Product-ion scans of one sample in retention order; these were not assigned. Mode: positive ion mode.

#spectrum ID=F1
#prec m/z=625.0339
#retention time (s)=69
m/e|rel_int
287.944|1
331.953|2
333.949|1
393.970|4
413.975|3
415.971|3
455.985|2
457.982|2
475.994|3
477.988|6
540.007|16
541.010|3
558.018|5
559.020|1
622.029|100
623.033|26
END

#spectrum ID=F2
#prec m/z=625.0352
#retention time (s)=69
m/e|rel_int
125.990|1
269.939|1
289.942|1
290.926|1
331.952|2
333.951|1
351.956|1
353.953|1
373.965|1
393.972|4
413.977|2
415.972|2
455.988|3
475.995|5
477.988|7
478.991|2
540.005|16
541.013|3
558.016|4
559.020|1
622.028|100
623.031|31
END

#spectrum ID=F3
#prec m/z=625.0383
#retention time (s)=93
m/e|rel_int
329.965|1
331.954|2
351.961|1
393.971|3
395.964|1
413.978|2
415.975|2
416.973|1
455.988|2
457.981|1
475.991|4
477.988|7
478.993|1
540.005|16
541.008|3
558.020|5
559.017|1
622.029|100
623.029|25
END

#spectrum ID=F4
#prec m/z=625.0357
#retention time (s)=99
m/e|rel_int
331.951|2
349.967|1
351.960|1
393.970|3
413.977|2
415.974|2
455.987|2
475.990|2
477.989|6
478.996|1
540.007|16
541.008|3
558.017|5
559.026|1
622.030|100
623.033|28
END

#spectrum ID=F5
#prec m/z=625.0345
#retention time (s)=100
m/e|rel_int
289.942|2
331.954|2
351.957|2
352.949|1
393.972|4
413.974|2
415.976|3
455.989|5
457.985|1
475.995|3
477.990|6
478.983|1
540.005|14
541.011|4
558.016|5
559.017|1
622.030|100
623.031|29
END

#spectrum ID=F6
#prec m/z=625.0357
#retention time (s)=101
m/e|rel_int
287.944|1
289.944|1
331.952|3
351.964|1
393.968|4
413.981|2
415.970|2
455.989|2
475.991|3
477.990|5
540.005|14
541.009|3
558.016|5
622.029|100
623.034|28
END

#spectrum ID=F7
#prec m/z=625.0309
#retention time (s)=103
m/e|rel_int
125.991|1
289.941|1
290.928|1
331.953|2
351.959|2
353.955|1
393.973|4
395.966|2
413.976|2
415.972|2
455.987|2
475.994|4
477.987|7
478.993|2
540.005|12
541.011|3
558.021|4
559.019|1
622.030|100
623.035|28
END

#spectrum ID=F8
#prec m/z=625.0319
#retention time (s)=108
m/e|rel_int
125.992|1
269.938|2
287.941|1
290.926|2
331.953|3
333.951|1
351.960|2
353.952|1
393.967|5
413.979|3
415.972|3
455.988|5
457.974|1
475.992|6
476.995|1
477.987|8
478.998|1
540.005|19
541.010|4
558.014|8
622.028|100
623.031|27
END

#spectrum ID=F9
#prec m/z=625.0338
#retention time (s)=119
m/e|rel_int
287.944|1
289.937|1
291.941|1
331.952|2
351.961|2
393.969|4
413.975|3
415.971|2
455.987|5
475.991|3
477.990|7
540.007|15
541.006|3
558.017|4
559.019|2
622.029|100
623.032|25
END

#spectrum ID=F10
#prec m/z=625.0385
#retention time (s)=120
m/e|rel_int
331.954|2
351.962|2
393.970|3
413.972|2
415.971|3
455.986|3
457.991|1
475.995|3
477.990|6
478.990|1
540.004|15
541.006|3
558.019|4
622.029|100
623.034|28
END

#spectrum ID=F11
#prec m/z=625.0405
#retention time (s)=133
m/e|rel_int
269.935|1
289.946|1
331.955|2
351.960|1
373.967|1
393.969|3
413.981|2
415.974|2
455.986|3
475.995|3
477.988|6
478.990|1
540.003|12
541.015|2
558.014|4
559.023|1
622.029|100
623.033|27
END

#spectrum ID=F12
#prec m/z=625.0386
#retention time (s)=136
m/e|rel_int
269.935|1
274.939|1
331.955|2
351.957|1
352.945|1
393.972|5
413.975|3
415.970|2
416.964|1
455.985|3
457.980|1
475.990|3
477.992|9
478.993|1
540.007|16
541.010|3
558.016|5
559.012|1
622.028|100
622.947|1
623.032|30
END

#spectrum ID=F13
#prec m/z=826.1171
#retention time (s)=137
m/e|rel_int
143.077|5
188.045|10
188.070|52
189.070|19
205.095|49
392.816|5
599.200|5
622.028|100
623.046|8
624.028|7
642.989|4
END

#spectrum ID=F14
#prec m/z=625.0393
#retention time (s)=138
m/e|rel_int
246.918|1
247.932|1
289.940|2
291.937|2
331.949|1
351.961|1
353.949|1
393.968|4
395.967|1
413.976|2
415.971|2
455.985|3
457.984|1
475.995|4
477.987|8
478.990|2
540.006|17
541.008|3
558.013|4
559.020|1
622.027|100
623.030|28
END

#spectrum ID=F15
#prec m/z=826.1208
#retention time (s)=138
m/e|rel_int
146.057|7
188.070|52
189.071|8
205.097|26
395.992|4
417.016|3
621.915|3
622.028|100
623.029|17
627.951|3
644.011|3
END

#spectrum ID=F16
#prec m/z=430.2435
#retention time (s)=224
m/e|rel_int
94.065|5
99.046|21
102.087|8
115.038|5
116.041|4
122.098|4
140.068|5
144.064|4
159.066|28
173.129|5
176.090|5
178.940|6
185.101|5
216.121|100
217.119|8
234.009|4
247.080|6
287.125|5
324.065|5
325.131|5
END

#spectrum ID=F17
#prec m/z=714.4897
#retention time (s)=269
m/e|rel_int
84.046|20
86.099|27
102.057|45
104.056|47
120.082|14
129.104|69
136.079|25
149.079|20
157.102|19
181.100|22
187.147|34
201.131|38
209.097|16
215.145|23
229.123|35
240.140|15
243.085|26
260.112|100
261.112|15
300.125|22
358.161|16
373.201|33
END

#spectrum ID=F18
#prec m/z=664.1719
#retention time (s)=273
m/e|rel_int
86.094|7
120.085|11
129.107|14
140.109|7
145.067|7
184.073|10
187.142|8
222.126|7
261.164|6
300.121|6
531.159|16
540.012|8
590.184|15
605.167|7
617.156|100
618.161|38
619.147|13
621.159|7
622.035|35
622.929|6
623.030|6
664.163|31
END

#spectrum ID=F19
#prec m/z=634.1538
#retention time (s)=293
m/e|rel_int
110.078|5
120.080|8
121.061|4
182.128|4
184.076|7
186.136|5
242.126|5
248.154|8
252.100|5
326.184|7
332.917|5
349.208|5
382.189|5
392.150|7
400.042|5
464.228|5
494.826|5
575.137|38
576.096|4
576.138|10
632.164|10
634.156|100
END

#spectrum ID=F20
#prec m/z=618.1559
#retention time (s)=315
m/e|rel_int
168.000|8
183.944|8
184.075|11
186.975|7
207.994|7
310.979|8
331.944|13
351.957|9
391.976|8
393.969|9
413.971|25
415.973|19
416.955|8
455.987|11
475.992|15
477.985|43
540.008|100
558.023|21
559.149|27
560.154|8
616.156|10
618.154|90
END

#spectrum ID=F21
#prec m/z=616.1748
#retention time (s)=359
m/e|rel_int
124.013|4
188.095|6
189.091|4
191.060|4
211.143|4
222.031|4
311.257|21
438.182|4
473.164|4
498.163|5
557.165|31
558.170|10
616.178|100
END

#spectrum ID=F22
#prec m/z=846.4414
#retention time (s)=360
m/e|rel_int
91.054|4
119.086|72
120.089|8
129.054|3
129.101|3
135.080|28
143.079|3
147.067|2
159.090|4
184.072|3
258.153|3
281.136|28
282.143|9
294.141|2
295.115|3
415.211|100
416.155|2
416.215|24
417.217|3
432.243|4
437.194|19
438.195|2
END

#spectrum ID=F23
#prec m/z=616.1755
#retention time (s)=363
m/e|rel_int
498.148|3
499.152|1
543.161|2
544.160|1
555.167|3
556.175|2
557.162|65
558.163|21
559.172|5
560.167|1
614.180|7
616.176|100
END

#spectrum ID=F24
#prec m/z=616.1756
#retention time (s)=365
m/e|rel_int
498.155|3
499.154|1
543.154|1
545.153|1
555.169|4
556.179|2
557.162|62
558.166|19
559.170|4
601.156|1
614.183|8
616.178|100
END

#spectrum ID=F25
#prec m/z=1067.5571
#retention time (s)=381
m/e|rel_int
88.039|3
106.050|5
155.009|4
184.072|79
185.075|3
287.239|4
337.271|10
338.275|4
361.272|13
362.277|5
441.243|4
504.270|5
520.336|100
521.341|26
522.284|19
522.340|7
523.286|5
528.278|4
542.322|5
543.340|3
546.279|22
547.284|5
END

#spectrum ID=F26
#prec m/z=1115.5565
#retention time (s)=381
m/e|rel_int
88.041|11
106.047|21
173.023|11
184.073|29
260.046|14
287.235|11
361.273|43
362.281|18
385.275|38
386.272|10
520.338|15
528.272|15
544.343|12
546.218|9
546.277|81
547.284|29
552.268|27
568.262|49
569.254|8
570.277|100
571.285|43
572.297|12
END

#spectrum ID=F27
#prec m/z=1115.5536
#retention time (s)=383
m/e|rel_int
106.050|27
173.023|21
184.074|100
311.232|16
361.272|59
362.272|13
385.273|34
386.274|11
441.241|11
526.292|9
528.271|17
544.333|48
545.350|11
546.281|72
547.284|22
552.271|14
568.260|46
568.341|70
569.267|10
569.352|35
570.280|67
571.281|26
END

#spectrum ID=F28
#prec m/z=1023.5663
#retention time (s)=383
m/e|rel_int
86.095|11
159.095|13
184.073|89
216.060|21
269.229|10
337.273|17
361.272|33
385.267|11
386.275|10
460.281|29
478.293|100
479.297|43
484.277|10
502.287|88
503.303|14
508.282|17
520.336|54
521.345|30
524.279|27
526.287|86
544.334|32
546.285|12
END

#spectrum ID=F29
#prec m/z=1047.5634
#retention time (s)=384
m/e|rel_int
184.071|25
287.238|6
355.196|5
361.274|37
362.285|12
441.242|5
481.246|6
484.283|24
485.283|5
502.224|5
502.292|100
503.236|5
503.301|22
504.297|5
520.344|4
524.275|10
526.292|16
544.330|10
545.338|5
546.279|5
547.268|6
568.268|4
END

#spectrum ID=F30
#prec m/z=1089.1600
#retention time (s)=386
m/e|rel_int
104.106|18
136.076|4
138.052|4
168.067|4
183.144|4
184.073|18
204.088|7
217.092|4
258.148|7
270.105|4
502.330|5
503.348|4
520.338|100
521.344|35
522.343|9
542.322|38
543.324|13
544.337|12
568.342|36
569.339|16
570.338|5
938.311|4
END

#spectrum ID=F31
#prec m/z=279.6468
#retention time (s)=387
m/e|rel_int
86.094|15
104.106|38
112.993|22
124.998|18
131.001|21
136.932|21
149.011|19
154.939|6
162.946|12
167.021|8
172.951|15
178.085|6
180.959|12
184.074|100
185.078|12
190.962|18
198.967|21
210.969|14
216.977|35
228.977|30
230.987|5
240.099|6
END

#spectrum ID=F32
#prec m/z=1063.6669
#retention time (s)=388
m/e|rel_int
104.105|14
105.110|2
184.072|12
483.242|2
502.330|4
503.331|2
520.339|100
521.342|32
522.343|6
526.334|2
534.349|2
542.324|10
543.324|4
544.222|2
544.339|91
545.344|30
546.344|4
566.314|2
623.444|2
647.433|3
1061.655|3
1063.669|35
END

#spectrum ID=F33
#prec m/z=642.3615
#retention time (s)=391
m/e|rel_int
86.059|7
109.100|5
110.057|9
121.103|5
127.039|5
140.074|15
142.089|5
152.073|17
184.076|15
188.092|5
189.103|5
206.112|10
276.067|6
282.077|5
308.301|7
339.230|6
339.296|100
340.293|28
363.290|5
459.325|6
480.314|4
499.308|4
END

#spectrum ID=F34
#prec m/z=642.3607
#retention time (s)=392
m/e|rel_int
106.063|5
110.062|14
112.067|6
119.080|5
134.063|10
152.073|6
157.043|6
170.082|9
171.087|5
184.070|14
187.121|5
188.088|21
216.056|8
247.243|7
333.209|7
339.245|7
339.287|100
340.289|26
395.243|5
504.321|6
540.296|5
558.294|12
END

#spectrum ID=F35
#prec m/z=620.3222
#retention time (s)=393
m/e|rel_int
125.985|7
184.073|22
186.954|7
289.944|8
331.963|10
351.955|14
353.950|7
354.935|6
373.950|7
393.973|18
413.978|8
415.976|11
416.969|7
435.307|8
455.981|11
457.950|6
475.990|14
477.990|29
478.971|7
540.003|100
541.018|15
558.022|39
END

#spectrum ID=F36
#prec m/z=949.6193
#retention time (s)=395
m/e|rel_int
84.050|3
104.106|6
120.073|5
172.072|3
184.072|97
185.074|7
186.079|6
212.137|3
246.165|4
258.103|3
314.270|4
454.292|6
496.251|8
496.331|100
497.340|17
498.343|4
518.306|10
601.291|3
887.558|3
930.477|4
END

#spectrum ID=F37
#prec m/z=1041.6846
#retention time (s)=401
m/e|rel_int
104.106|26
105.112|2
184.073|22
366.144|2
478.332|2
479.324|3
496.260|5
496.342|100
497.291|2
497.346|42
498.348|5
518.342|4
519.316|2
528.343|3
546.354|91
547.280|2
547.359|30
548.360|7
599.440|8
649.476|3
1039.669|2
1041.686|48
END

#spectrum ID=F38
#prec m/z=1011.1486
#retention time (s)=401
m/e|rel_int
86.097|5
104.107|28
478.328|4
496.334|23
497.340|22
518.326|100
519.323|22
534.320|5
599.432|4
991.686|7
1011.134|9
END

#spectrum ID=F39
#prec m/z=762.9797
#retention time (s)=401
m/e|rel_int
104.106|27
105.111|2
184.073|100
185.077|5
459.242|2
478.317|1
496.341|2
497.346|1
515.313|1
515.810|2
518.278|1
518.318|5
519.328|2
603.381|1
759.571|1
760.576|17
END

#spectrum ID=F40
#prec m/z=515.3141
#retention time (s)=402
m/e|rel_int
86.096|4
95.089|3
104.107|90
105.111|6
146.982|8
184.073|5
203.057|2
240.100|7
313.275|18
315.285|3
359.173|3
419.260|3
449.203|7
450.199|2
459.247|100
460.251|4
467.213|3
478.260|2
478.335|15
479.323|3
480.338|4
515.311|9
END

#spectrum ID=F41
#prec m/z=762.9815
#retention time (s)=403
m/e|rel_int
104.106|3
184.073|100
185.075|6
186.078|1
496.340|2
518.315|1
519.327|2
728.436|1
759.569|1
760.449|1
760.584|20
END

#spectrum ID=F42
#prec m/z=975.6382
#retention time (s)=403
m/e|rel_int
104.107|19
158.107|2
160.082|2
184.074|24
204.088|2
226.171|2
243.173|2
257.198|2
326.209|2
339.283|3
478.340|3
493.548|2
496.194|2
496.337|100
497.338|36
498.351|4
END

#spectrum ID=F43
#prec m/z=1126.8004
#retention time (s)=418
m/e|rel_int
168.063|7
204.083|7
597.489|6
690.420|5
722.518|5
723.462|6
723.506|15
725.501|7
726.509|8
738.304|6
780.556|29
781.461|6
781.559|13
782.472|8
782.568|100
783.495|8
783.574|47
784.563|25
808.561|6
913.309|7
922.353|7
END

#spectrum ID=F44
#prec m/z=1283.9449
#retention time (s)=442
m/e|rel_int
104.107|15
184.071|34
341.315|4
507.356|6
524.372|87
525.369|32
526.373|10
527.398|5
538.392|4
546.362|10
758.568|7
759.563|7
760.579|25
761.593|28
762.445|4
762.592|13
762.650|5
863.668|5
864.677|5
1268.796|5
1281.931|14
1283.951|100
END

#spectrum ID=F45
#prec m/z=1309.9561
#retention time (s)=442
m/e|rel_int
104.107|7
184.074|40
524.373|100
525.375|28
538.376|5
539.379|5
627.476|10
784.457|4
784.586|11
786.601|15
787.555|7
787.623|12
788.531|6
788.594|6
1047.660|8
1047.736|57
1048.559|5
1048.722|19
1049.725|9
1306.938|6
1307.977|11
1309.967|60
END

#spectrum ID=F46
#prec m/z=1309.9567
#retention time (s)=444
m/e|rel_int
104.105|8
184.071|31
524.290|5
524.371|100
525.372|20
546.350|23
547.356|8
628.355|6
784.586|7
786.580|14
787.611|10
788.628|6
1047.741|13
1307.977|9
1309.949|27
END

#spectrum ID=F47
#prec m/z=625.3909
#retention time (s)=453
m/e|rel_int
125.994|3
173.083|3
184.073|67
185.074|4
204.973|3
247.936|4
267.951|3
272.003|3
331.949|5
351.959|4
393.972|7
413.971|4
415.978|6
455.980|5
475.991|7
477.991|5
481.361|3
540.005|13
558.015|3
621.895|6
622.024|100
623.029|48
END

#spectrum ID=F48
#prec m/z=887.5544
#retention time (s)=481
m/e|rel_int
99.044|3
105.057|3
131.080|3
146.983|3
171.113|4
174.075|3
184.074|100
185.073|13
203.175|5
258.141|3
283.010|6
283.060|3
313.279|4
341.247|4
341.306|6
342.311|6
361.267|3
625.514|7
627.541|17
750.375|4
851.478|4
885.506|4
END

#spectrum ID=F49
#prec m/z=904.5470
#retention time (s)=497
m/e|rel_int
184.072|100
205.125|8
268.003|7
269.007|8
283.013|6
283.997|12
296.994|7
305.983|13
313.264|6
321.983|7
322.988|6
326.987|6
599.499|11
603.531|13
625.546|7
627.520|11
627.557|9
631.427|6
647.490|6
720.493|7
730.432|6
904.551|9
END

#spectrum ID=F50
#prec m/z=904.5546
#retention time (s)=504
m/e|rel_int
113.087|8
184.073|100
229.083|6
268.001|18
283.998|16
298.001|6
299.035|6
303.963|10
305.982|7
307.199|5
310.016|5
339.239|5
339.296|5
401.096|6
568.210|5
627.526|19
685.467|5
703.470|7
868.534|6
END

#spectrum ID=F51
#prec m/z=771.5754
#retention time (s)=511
m/e|rel_int
143.951|2
146.984|1
157.053|1
184.073|100
185.079|4
209.100|1
278.100|1
364.250|1
480.287|1
629.555|2
630.556|1
631.471|1
755.528|1
756.554|11
757.465|2
757.527|1
757.570|4
760.583|1
END

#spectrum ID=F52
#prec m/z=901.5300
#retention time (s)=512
m/e|rel_int
91.060|7
104.110|11
107.050|6
167.072|5
184.074|100
185.079|11
186.078|9
188.115|6
194.032|5
267.994|10
269.001|10
284.002|38
286.029|7
295.130|5
304.005|6
322.022|7
325.006|6
341.310|12
507.383|5
528.338|5
627.528|7
886.563|5
END

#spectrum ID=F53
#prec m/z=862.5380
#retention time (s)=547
m/e|rel_int
103.035|6
111.119|5
123.086|6
148.122|6
183.094|5
184.072|100
185.072|11
213.172|5
241.196|6
265.007|5
283.999|42
285.003|6
322.013|9
361.274|5
386.276|5
387.270|6
483.255|5
547.354|5
563.466|5
599.506|6
600.508|6
803.508|6
END

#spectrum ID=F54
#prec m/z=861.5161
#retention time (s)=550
m/e|rel_int
86.097|4
123.116|4
136.081|3
175.130|3
184.073|100
185.078|6
186.082|5
203.178|5
207.997|10
267.994|5
283.992|10
305.974|3
313.263|5
562.264|4
599.489|4
600.521|5
601.481|5
672.509|10
673.495|10
674.517|4
742.506|4
857.600|4
END

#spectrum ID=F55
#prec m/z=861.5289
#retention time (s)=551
m/e|rel_int
105.070|4
178.128|3
179.107|4
184.073|100
185.070|15
259.168|4
265.995|4
266.994|3
268.002|14
283.995|13
305.976|6
313.264|3
375.270|3
553.336|3
577.520|4
579.525|6
599.493|4
672.500|4
673.512|7
801.469|3
840.568|3
859.565|3
END

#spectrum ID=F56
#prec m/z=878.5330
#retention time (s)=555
m/e|rel_int
159.035|6
184.074|100
185.073|7
186.079|6
207.994|34
209.001|7
239.242|6
268.004|18
283.997|41
285.001|15
305.976|21
322.017|8
324.997|9
361.280|6
463.331|6
506.236|7
577.509|8
599.419|8
599.498|9
600.517|7
601.516|10
743.369|6
END

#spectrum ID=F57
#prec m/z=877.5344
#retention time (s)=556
m/e|rel_int
91.025|7
184.038|10
184.073|100
185.070|7
207.999|46
262.935|6
266.007|9
268.001|35
268.997|14
281.980|11
283.995|78
285.988|8
322.012|8
562.227|7
577.490|7
578.247|11
579.524|11
599.497|19
600.511|10
601.514|8
693.479|13
875.609|7
END

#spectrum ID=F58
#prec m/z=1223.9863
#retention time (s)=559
m/e|rel_int
184.070|3
401.319|1
402.350|1
423.209|1
423.321|100
423.847|1
424.261|2
424.328|26
425.335|4
426.345|1
441.338|16
442.332|4
443.273|1
443.379|1
465.349|1
823.582|1
823.655|14
824.667|10
825.676|4
827.541|1
END

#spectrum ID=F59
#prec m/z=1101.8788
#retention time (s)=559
m/e|rel_int
204.084|13
245.222|5
293.218|8
294.210|5
366.141|8
369.353|51
370.355|38
371.362|7
497.348|5
556.540|7
701.419|8
701.546|100
702.555|40
703.556|13
760.566|5
END

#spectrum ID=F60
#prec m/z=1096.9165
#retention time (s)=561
m/e|rel_int
96.083|3
135.119|5
148.105|3
175.147|3
230.178|4
234.214|4
235.237|4
243.201|4
271.246|5
293.170|3
293.208|13
311.221|13
369.290|4
369.351|100
370.351|16
496.360|6
701.401|4
701.545|26
END

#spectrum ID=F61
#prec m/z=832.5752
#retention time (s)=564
m/e|rel_int
131.082|2
146.982|2
159.121|2
184.074|100
185.078|11
186.078|3
208.000|5
227.170|2
268.002|5
283.996|10
361.277|3
496.340|3
551.509|6
647.499|14
648.508|3
649.507|8
650.523|2
651.542|4
747.508|2
773.507|4
830.567|3
832.563|5
END

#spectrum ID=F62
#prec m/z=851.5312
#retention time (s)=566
m/e|rel_int
81.067|6
109.103|7
159.120|8
184.072|100
207.977|6
221.063|8
268.004|35
275.199|6
283.004|7
283.152|5
283.997|44
284.988|18
286.004|9
322.013|17
337.280|7
398.269|6
551.490|20
552.492|6
576.505|13
643.503|5
671.494|17
834.486|7
END

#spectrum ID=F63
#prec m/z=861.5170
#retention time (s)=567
m/e|rel_int
139.109|6
159.080|7
170.109|7
184.073|100
185.079|8
205.110|6
208.003|12
239.231|8
267.997|10
281.987|6
283.998|25
285.011|7
305.988|10
313.264|6
322.023|12
355.170|6
577.524|8
599.503|6
657.524|6
672.508|15
673.514|9
859.611|6
END

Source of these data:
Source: Mus musculus
Instrument: maXis
Study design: Blood samples from antibiotic-treated mice were profiled by mass spectrometry.
Run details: method: maXis qTOF; material: blood
Study: Antibiotic Mice blood 2.11.19
Tags: antibiotics
